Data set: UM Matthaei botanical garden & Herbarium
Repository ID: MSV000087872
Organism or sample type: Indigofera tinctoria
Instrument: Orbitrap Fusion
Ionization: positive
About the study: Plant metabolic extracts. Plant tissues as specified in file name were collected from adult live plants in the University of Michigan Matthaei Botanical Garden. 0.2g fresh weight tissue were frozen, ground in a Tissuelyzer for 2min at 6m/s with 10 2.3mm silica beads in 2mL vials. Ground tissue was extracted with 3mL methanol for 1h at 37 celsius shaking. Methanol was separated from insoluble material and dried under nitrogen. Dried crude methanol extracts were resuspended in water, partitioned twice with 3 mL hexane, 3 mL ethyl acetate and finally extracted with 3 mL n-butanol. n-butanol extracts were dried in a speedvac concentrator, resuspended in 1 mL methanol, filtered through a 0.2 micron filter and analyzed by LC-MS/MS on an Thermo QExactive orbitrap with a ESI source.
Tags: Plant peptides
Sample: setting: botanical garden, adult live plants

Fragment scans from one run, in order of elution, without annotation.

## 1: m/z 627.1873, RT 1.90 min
- 50-100%: 174.0386
- 0-15%: 243.8761 / 291.7903 / 325.0870 / 336.9100 / 336.9507 / 468.8704

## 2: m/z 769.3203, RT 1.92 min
- 50-100%: 201.1021 / 340.1178
- 15-50%: 70.0658 / 200.0945 / 409.1753 / 607.2643 / 769.3224
- 0-15%: 410.1834 / 411.1896 / 432.6652 / 559.2407

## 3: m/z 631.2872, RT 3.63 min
- 50-100%: 201.1021 / 469.2336 / 631.2868
- 15-50%: 336.7971
- 0-15%: 70.0657 / 82.9254 / 149.9491 / 282.0767 / 309.7845 / 446.8705 / 451.2216 / 549.1495 / 611.9866

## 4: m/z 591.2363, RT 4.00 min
- 50-100%: 201.1021
- 15-50%: 591.2330
- 0-15%: 70.0659 / 411.0971 / 429.1075

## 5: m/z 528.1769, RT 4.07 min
- 50-100%: 199.0867
- 15-50%: 200.0949 / 307.1080 / 348.1339 / 466.1768 / 528.1767
- 0-15%: 172.0755 / 201.1021 / 278.0811 / 295.1075 / 336.7429

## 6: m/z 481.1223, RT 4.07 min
- 50-100%: 334.0894
- 15-50%: 170.0212 / 185.0419
- 0-15%: 137.0600 / 201.1022 / 333.0811

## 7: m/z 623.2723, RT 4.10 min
- 50-100%: 319.1285
- 15-50%: 301.1180 / 337.1397
- 0-15%: 108.9928 / 148.0755 / 154.9877 / 201.1025 / 225.0775 / 231.1117 / 287.1404 / 315.0498 / 336.7443 / 336.7797 / 348.2346 / 548.9327

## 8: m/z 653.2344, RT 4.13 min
- 50-100%: 321.1233 / 339.1342
- 15-50%: 358.1279 / 653.2316
- 0-15%: 196.0973 / 254.0815 / 270.0767 / 473.1713

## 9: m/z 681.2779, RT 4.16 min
- 50-100%: 319.1288
- 15-50%: 301.1181 / 337.1413
- 0-15%: 204.0660 / 206.0815 / 285.1253 / 303.1343 / 313.1176 / 319.0912 / 336.7507 / 336.7845

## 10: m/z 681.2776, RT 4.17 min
- 50-100%: 319.1288
- 15-50%: 301.1183
- 0-15%: 140.0704 / 204.0656 / 206.0816 / 285.1229 / 303.1337 / 313.1180 / 329.1125 / 337.1386 / 345.1445

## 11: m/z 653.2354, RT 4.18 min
- 50-100%: 321.1232
- 15-50%: 339.1342 / 358.1277 / 653.2331
- 0-15%: 196.0954 / 201.1017 / 254.0814 / 270.0753 / 316.1179 / 336.7314 / 336.7697 / 473.1712

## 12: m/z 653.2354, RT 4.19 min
- 50-100%: 321.1233
- 15-50%: 339.1340 / 358.1270 / 653.2297
- 0-15%: 70.0659 / 196.0977 / 201.1026 / 238.1078 / 254.0808 / 270.0731 / 316.1184 / 336.7341 / 336.7702 / 455.1627

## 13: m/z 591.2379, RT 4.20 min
- 50-100%: 201.1025 / 591.2322
- 15-50%: 70.0658 / 200.0943 / 204.1022 / 225.1019 / 324.0869 / 384.1808 / 573.2211
- 0-15%: 137.0601 / 147.0442 / 188.0834 / 205.1107 / 206.1178 / 233.1077 / 354.1718 / 393.1461 / 394.1529 / 402.1889 / 519.2515 / 543.2118 / 545.2274

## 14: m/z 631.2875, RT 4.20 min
- 50-100%: 201.1021
- 15-50%: 469.2325
- 0-15%: 70.0659 / 631.2872

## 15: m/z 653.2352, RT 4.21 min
- 50-100%: 321.1237
- 15-50%: 339.1336 / 358.1280
- 0-15%: 70.0657 / 201.1022 / 254.0808 / 316.1192 / 321.0853 / 336.6788 / 336.7149 / 473.1693 / 653.2365

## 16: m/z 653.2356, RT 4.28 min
- 50-100%: 321.1234 / 339.1337
- 15-50%: 358.1282
- 0-15%: 196.0970 / 254.0818 / 270.0767 / 653.2320

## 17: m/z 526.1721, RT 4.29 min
- 50-100%: 208.0968
- 15-50%: 220.0967 / 342.1341
- 0-15%: 70.0658 / 167.0340 / 191.0705 / 201.1019 / 203.0704 / 325.1064 / 526.1694

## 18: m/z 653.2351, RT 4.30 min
- 50-100%: 321.1233
- 15-50%: 339.1339 / 358.1282
- 0-15%: 196.0965 / 254.0802 / 270.0760 / 653.2313

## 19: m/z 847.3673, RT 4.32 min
- 50-100%: 201.1022 / 502.2219 / 503.2292
- 15-50%: 343.1526 / 344.1616
- 0-15%: 336.7938 / 475.2327 / 746.3667

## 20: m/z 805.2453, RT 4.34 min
- 50-100%: 220.0967 / 321.1235
- 15-50%: 339.1343 / 340.1178 / 473.1712 / 510.1378 / 805.2441
- 0-15%: 59.0547 / 67.9397 / 153.0182 / 168.8447 / 195.0998 / 196.0961 / 216.2328 / 254.0797 / 270.0750 / 316.1178 / 354.7757 / 358.1278 / 455.1605 / 547.9196

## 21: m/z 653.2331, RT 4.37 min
- 50-100%: 321.1232
- 15-50%: 339.1345 / 358.1284
- 0-15%: 168.9844 / 196.0966 / 201.1019 / 249.1569 / 254.0809 / 270.0748 / 314.1515 / 316.1195 / 322.0714 / 345.0608 / 653.2325

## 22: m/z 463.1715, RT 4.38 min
- 50-100%: 204.1131 / 260.0665 / 463.1720
- 15-50%: 187.0865
- 0-15%: 163.0501 / 189.0653 / 232.0712 / 243.0400 / 445.1616

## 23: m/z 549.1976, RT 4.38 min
- 50-100%: 70.0658 / 250.1186 / 400.1489 / 549.1953
- 15-50%: 112.0873 / 372.1571 / 373.1621 / 401.1585
- 0-15%: 82.9291 / 116.0639 / 167.0705 / 201.1033 / 241.0981 / 279.1508 / 369.1823 / 405.1509

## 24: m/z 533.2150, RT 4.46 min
- 50-100%: 260.0666
- 15-50%: 70.0659 / 533.2147
- 0-15%: 163.0503 / 167.0704 / 184.1121 / 201.1020 / 240.1018 / 460.1986 / 516.1902

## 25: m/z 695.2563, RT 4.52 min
- 50-100%: 70.0658 / 695.2552
- 15-50%: 112.0872 / 400.1507
- 0-15%: 345.1345 / 363.1453 / 373.1374 / 381.1567 / 532.1923

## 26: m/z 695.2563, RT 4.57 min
- 50-100%: 70.0658 / 695.2543
- 15-50%: 112.0873 / 400.1506
- 0-15%: 345.1345 / 363.1429 / 381.1540 / 532.1940 / 533.2026

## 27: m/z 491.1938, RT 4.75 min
- 50-100%: 491.1905
- 15-50%: 329.1497
- 0-15%: 70.0656 / 82.9207 / 105.0118 / 181.1450 / 186.0912 / 198.0906 / 201.1020 / 269.1281 / 285.1588 / 336.7448 / 336.7784 / 413.1609 / 429.1938 / 431.1706 / 447.1999 / 455.1695 / 473.1773 / 473.2367

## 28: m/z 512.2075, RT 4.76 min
- 50-100%: 339.0975 / 371.1236
- 15-50%: 480.1761
- 0-15%: 199.0864 / 299.1021 / 311.1020 / 321.0878 / 348.1342 / 353.1125

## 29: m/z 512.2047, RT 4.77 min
- 50-100%: 339.0973 / 371.1236
- 15-50%: 480.1759
- 0-15%: 299.1034 / 311.1017 / 353.1129 / 452.1803

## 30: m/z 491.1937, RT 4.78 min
- 50-100%: 491.1891
- 15-50%: 329.1486 / 473.2331
- 0-15%: 70.0656 / 181.1453 / 186.0903 / 198.0910 / 198.8648 / 201.1019 / 228.8913 / 245.7626 / 269.1284 / 285.1590 / 429.1882 / 431.1671 / 455.1660 / 473.1710

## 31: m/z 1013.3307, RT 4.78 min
- 50-100%: 394.1184 / 556.1717
- 0-15%: 120.0446 / 247.0861 / 263.0819 / 425.1339 / 718.2247

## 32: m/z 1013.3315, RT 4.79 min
- 50-100%: 556.1715
- 15-50%: 394.1183
- 0-15%: 120.0449 / 247.0878 / 263.0816 / 425.1346 / 509.1631 / 718.2220

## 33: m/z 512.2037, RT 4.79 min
- 50-100%: 371.1239
- 15-50%: 311.1010 / 339.0973 / 480.1749
- 0-15%: 70.0658 / 140.0683 / 199.0873 / 201.1023 / 293.0910 / 295.1083 / 299.1015 / 313.1198 / 353.1122

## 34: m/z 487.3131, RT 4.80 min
- 50-100%: 487.3100
- 0-15%: 60.0564 / 70.0657 / 97.9613 / 159.0876 / 160.0720 / 160.0973 / 177.0980 / 189.1128 / 201.1023 / 275.2010 / 293.2105 / 311.2210 / 321.3222 / 336.7511 / 336.7863 / 363.1578 / 376.2467 / 386.2625 / 428.1971 / 469.3011

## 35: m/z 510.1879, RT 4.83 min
- 50-100%: 290.1286
- 15-50%: 316.1079 / 510.1866
- 0-15%: 217.0966 / 293.0923 / 294.0955 / 334.1183

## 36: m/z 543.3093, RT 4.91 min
- 50-100%: 201.1020 / 543.3102
- 0-15%: 70.0659 / 86.0606 / 153.0910 / 200.0939 / 329.1876 / 336.7395 / 336.7752 / 336.8101 / 343.1699 / 363.2493 / 507.2814 / 515.3101 / 525.2941

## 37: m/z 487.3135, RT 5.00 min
- 50-100%: 177.0982 / 211.1328 / 293.2110 / 311.2215
- 15-50%: 173.1172 / 329.2187 / 469.3397
- 0-15%: 139.1121 / 155.1067 / 158.0929 / 160.0720 / 193.1219 / 223.1334 / 227.1274 / 275.2012 / 451.3259

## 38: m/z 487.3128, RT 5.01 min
- 50-100%: 177.0982 / 293.2109 / 487.3123
- 15-50%: 139.1118 / 173.1172 / 211.1327 / 311.2212
- 0-15%: 109.1016 / 151.0754 / 155.1067 / 158.0923 / 160.0719 / 179.0931 / 189.1116 / 191.1066 / 193.1226 / 223.1324 / 227.1276 / 275.2008 / 329.2195 / 469.3475

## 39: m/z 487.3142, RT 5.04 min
- 50-100%: 293.2111 / 487.3138
- 15-50%: 177.0981 / 179.0929 / 311.2215
- 0-15%: 178.0850 / 189.1123 / 191.1061 / 211.1323 / 223.1333 / 227.1274 / 275.1997 / 329.2204

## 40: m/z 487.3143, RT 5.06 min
- 50-100%: 293.2111 / 487.3096
- 15-50%: 177.0984 / 275.2004 / 311.2213
- 0-15%: 151.0745 / 163.1107 / 179.0923 / 189.1112 / 193.1210 / 211.1329 / 223.1318 / 227.1268 / 469.2976

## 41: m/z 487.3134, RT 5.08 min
- 50-100%: 293.2110 / 311.2214 / 487.3124
- 15-50%: 155.1065 / 177.0983 / 211.1332 / 275.2003
- 0-15%: 71.0861 / 99.0808 / 139.1116 / 151.1117 / 160.0718 / 165.1273 / 173.1166 / 193.1221 / 195.1381

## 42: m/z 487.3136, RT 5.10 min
- 50-100%: 293.2109 / 311.2216 / 487.3122
- 15-50%: 177.0981 / 275.1997
- 0-15%: 99.0808 / 139.1116 / 151.1117 / 155.1065 / 165.1275 / 173.1171 / 195.1375 / 211.1334 / 223.1322 / 227.1276

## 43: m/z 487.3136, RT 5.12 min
- 50-100%: 293.2109 / 311.2216 / 487.3136
- 15-50%: 155.1065 / 177.0982 / 275.2010
- 0-15%: 71.0862 / 99.0808 / 139.1116 / 151.1115 / 160.0719 / 165.1274 / 173.1174 / 195.1382 / 372.1531

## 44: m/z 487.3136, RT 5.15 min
- 50-100%: 293.2110 / 311.2216 / 487.3138
- 15-50%: 139.1118 / 155.1069 / 173.1174 / 177.0984
- 0-15%: 109.1015 / 131.0494 / 151.1120 / 158.9968 / 165.1282 / 179.0927 / 193.1224 / 211.1327 / 223.1328 / 227.1284 / 275.2005 / 322.1542 / 369.2495

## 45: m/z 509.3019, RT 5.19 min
- 50-100%: 305.1647 / 323.1751 / 509.3011
- 0-15%: 70.0657 / 120.0445 / 146.0237 / 181.1084 / 201.1008 / 276.1248 / 277.1327 / 327.1062

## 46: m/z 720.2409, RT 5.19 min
- 50-100%: 263.0813 / 378.1234
- 15-50%: 277.0970 / 396.1344

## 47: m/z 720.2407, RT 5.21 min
- 50-100%: 263.0813 / 378.1235
- 15-50%: 277.0969 / 396.1341
- 0-15%: 305.0918

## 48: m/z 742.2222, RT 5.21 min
- 50-100%: 416.1005 / 742.2193
- 15-50%: 201.1030 / 285.0627 / 400.1077 / 580.1671
- 0-15%: 52.0700 / 102.9838 / 121.9119 / 154.0537 / 205.8487 / 284.0558 / 317.0857 / 366.2399 / 396.3959 / 447.1149

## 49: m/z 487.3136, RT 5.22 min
- 50-100%: 293.2111 / 487.3119
- 15-50%: 177.0982 / 311.2216
- 0-15%: 139.1115 / 151.0753 / 181.1221 / 189.1116 / 191.1062 / 193.1226 / 201.1017 / 209.1168 / 211.1327 / 223.1323 / 227.1274 / 257.0915 / 275.2006

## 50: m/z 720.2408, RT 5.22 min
- 50-100%: 263.0815 / 378.1236
- 15-50%: 396.1334
- 0-15%: 132.0446 / 265.0971 / 277.0976

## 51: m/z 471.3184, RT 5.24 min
- 50-100%: 471.3173
- 0-15%: 58.0308 / 83.1097 / 86.0605 / 114.1199 / 182.1657 / 201.1022 / 238.7824 / 253.2328 / 285.1905 / 370.2710 / 400.4395 / 430.1392 / 435.2935 / 449.3849 / 453.3030

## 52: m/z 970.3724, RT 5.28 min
- 50-100%: 740.2706
- 15-50%: 416.1602 / 772.3036
- 0-15%: 204.0657 / 325.1187 / 398.1525 / 434.1709 / 587.1926 / 651.2421 / 758.2795

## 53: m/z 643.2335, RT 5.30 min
- 50-100%: 495.1897
- 15-50%: 643.2291
- 0-15%: 167.0703 / 181.0495 / 191.0703 / 320.1393 / 334.1552

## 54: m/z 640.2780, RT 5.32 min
- 50-100%: 447.2026 / 449.2180 / 475.1980
- 15-50%: 70.0658 / 201.1025 / 330.1817 / 421.2233 / 457.1867
- 0-15%: 120.0444 / 261.1242 / 265.0951 / 312.1710 / 360.1326 / 387.2204 / 388.1301 / 403.2147 / 413.1962 / 429.1932 / 431.2082 / 640.2753

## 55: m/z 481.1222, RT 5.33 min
- 50-100%: 182.0212 / 481.1218
- 15-50%: 160.0369 / 318.0606 / 318.0952 / 319.0690
- 0-15%: 143.0316 / 185.0414 / 186.0159 / 200.0312 / 322.0899 / 362.0850

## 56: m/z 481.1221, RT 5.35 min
- 50-100%: 182.0212 / 481.1219
- 15-50%: 160.0370 / 318.0607 / 318.0952 / 319.0689
- 0-15%: 143.0316 / 186.0158 / 322.0901 / 362.0838

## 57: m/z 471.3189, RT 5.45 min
- 50-100%: 471.3169
- 15-50%: 295.2265
- 0-15%: 70.0657 / 82.9301 / 135.1164 / 177.0976 / 253.1206 / 277.2166 / 336.7320 / 336.7673 / 370.2692

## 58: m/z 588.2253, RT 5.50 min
- 50-100%: 188.0705 / 401.1604 / 588.2211
- 15-50%: 146.0602 / 222.0908 / 384.1336
- 0-15%: 144.0806 / 163.0500 / 194.0961 / 336.8323 / 336.8669 / 422.2724 / 459.1672

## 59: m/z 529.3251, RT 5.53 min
- 50-100%: 293.2109
- 15-50%: 219.1086 / 275.2012 / 311.2212 / 529.3268
- 0-15%: 189.1118 / 191.1068 / 223.1319 / 227.1274 / 336.8560 / 342.2273 / 367.1075 / 386.2625

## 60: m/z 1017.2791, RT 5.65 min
- 50-100%: 547.1135
- 15-50%: 120.0446
- 0-15%: 85.0289 / 369.0870 / 428.0751

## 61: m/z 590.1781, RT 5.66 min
- 50-100%: 291.0762 / 392.1026
- 15-50%: 132.0444 / 263.0817 / 273.0655 / 279.0763 / 410.1143
- 0-15%: 201.1021 / 261.0661 / 364.1073

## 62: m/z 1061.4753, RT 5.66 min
- 50-100%: 169.0760 / 916.3956
- 15-50%: 505.2085 / 687.2754 / 758.3138 / 899.3723
- 0-15%: 136.0756 / 159.0914 / 287.1381 / 479.1910 / 507.1862 / 522.2358 / 550.2277 / 578.2282 / 642.2527 / 659.2811 / 713.2913 / 720.3387 / 730.3185 / 741.2855 / 828.3391 / 944.3948

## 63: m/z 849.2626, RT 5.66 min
- 50-100%: 394.1190 / 556.1719
- 15-50%: 263.0817 / 425.1297 / 525.1555 / 687.2059
- 0-15%: 247.0864 / 326.2778 / 335.8490 / 336.8611 / 376.1075 / 392.1030 / 393.1096 / 507.1406 / 554.2327 / 587.1891 / 719.2872 / 746.3250
